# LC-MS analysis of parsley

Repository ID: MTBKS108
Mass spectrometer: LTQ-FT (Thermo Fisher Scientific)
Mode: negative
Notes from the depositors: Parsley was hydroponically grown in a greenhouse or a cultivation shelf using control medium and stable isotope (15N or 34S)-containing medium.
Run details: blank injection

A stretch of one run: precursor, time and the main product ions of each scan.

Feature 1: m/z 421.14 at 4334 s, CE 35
211.31,4%
281.31,4%
287.29,3%
307.21,6%
321.26,12%
325.42,29%
327.35,5%
333.51,6%
339.32,100%
341.38,4%
357.28,68%
367.30,6%
374.50,6%
375.15,32%
376.94,4%
377.82,6%
385.10,4%
389.17,2%
393.43,2%
401.16,9%
402.99,7%

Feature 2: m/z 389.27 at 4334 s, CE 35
201.13,5%
213.20,2%
227.25,3%
232.97,8%
242.90,5%
247.30,2%
257.22,3%
258.76,2%
261.22,8%
271.36,4%
275.28,10%
279.49,2%
289.25,3%
296.31,5%
311.00,2%
315.31,3%
316.98,3%
325.14,3%
326.24,3%
327.05,4%
329.46,4%
339.36,2%
343.25,27%
353.27,5%
369.44,3%
371.25,100%
372.22,12%
373.37,7%

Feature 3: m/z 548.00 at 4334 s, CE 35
219.67,4%
242.91,6%
256.88,3%
337.50,8%
344.32,6%
410.29,9%
417.69,7%
440.10,2%
450.22,7%
451.41,3%
452.46,5%
458.41,7%
459.73,3%
469.53,4%
484.32,10%
485.38,3%
490.75,18%
493.66,6%
497.31,6%
505.34,3%
507.28,3%
509.61,15%
510.30,31%
512.06,100%
530.23,10%

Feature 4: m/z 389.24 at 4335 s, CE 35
171.04,2%
201.05,5%
213.15,4%
219.15,8%
261.25,8%
273.05,7%
275.36,7%
289.15,5%
293.03,3%
295.53,3%
297.30,4%
303.28,4%
325.37,5%
327.23,9%
343.12,26%
345.37,4%
353.25,3%
355.26,3%
371.30,100%
372.41,18%
373.39,17%
374.55,3%

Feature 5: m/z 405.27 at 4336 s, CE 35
341.37,29%
359.30,100%
361.08,2%
387.39,11%

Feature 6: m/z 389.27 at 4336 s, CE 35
115.11,2%
157.19,3%
173.19,2%
191.19,5%
205.35,4%
219.22,3%
233.15,2%
259.16,3%
261.24,9%
287.12,4%
289.17,7%
291.21,2%
299.50,5%
301.21,3%
303.37,4%
311.31,5%
325.42,8%
330.94,3%
337.36,2%
339.36,4%
343.24,23%
345.18,5%
353.31,4%
355.52,3%
371.36,100%
372.42,13%
373.43,8%

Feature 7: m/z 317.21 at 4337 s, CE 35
299.27,100%
301.24,3%

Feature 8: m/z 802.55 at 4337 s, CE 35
279.30,3%
304.63,2%
475.27,2%
555.26,9%
570.98,3%
625.59,9%
658.73,3%
706.18,10%
733.82,7%
742.73,100%
756.53,14%
760.29,3%
784.41,6%

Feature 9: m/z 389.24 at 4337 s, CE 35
135.12,3%
229.76,3%
232.63,3%
247.33,3%
256.96,4%
261.25,14%
271.30,4%
273.37,4%
275.27,3%
289.40,8%
295.50,5%
301.26,6%
303.33,10%
315.30,4%
320.88,4%
327.25,3%
329.44,3%
335.34,5%
343.13,33%
345.17,5%
347.20,7%
351.18,4%
353.42,9%
354.36,3%
371.39,100%
372.34,16%
373.38,16%
374.33,6%

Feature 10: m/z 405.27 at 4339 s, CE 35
292.91,9%
311.05,46%
312.07,4%
329.29,7%
339.05,2%
343.20,24%
360.65,8%
361.33,33%
361.94,3%
363.31,5%
389.34,100%

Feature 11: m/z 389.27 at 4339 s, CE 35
221.03,2%
245.11,2%
288.91,3%
295.11,4%
307.68,6%
316.96,5%
327.43,20%
329.48,2%
337.03,6%
345.17,100%
347.55,8%
355.31,8%
364.46,4%
373.37,26%
374.22,3%

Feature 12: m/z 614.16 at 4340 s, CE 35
237.04,12%
247.10,52%
299.26,16%
440.02,50%
443.23,36%
498.36,35%
516.91,22%
517.55,48%
518.82,51%
530.49,49%
536.30,15%
546.19,36%
551.64,23%
553.95,21%
570.53,75%
572.13,60%
576.40,25%
578.72,38%
584.12,23%
594.94,54%
596.21,100%
605.37,67%
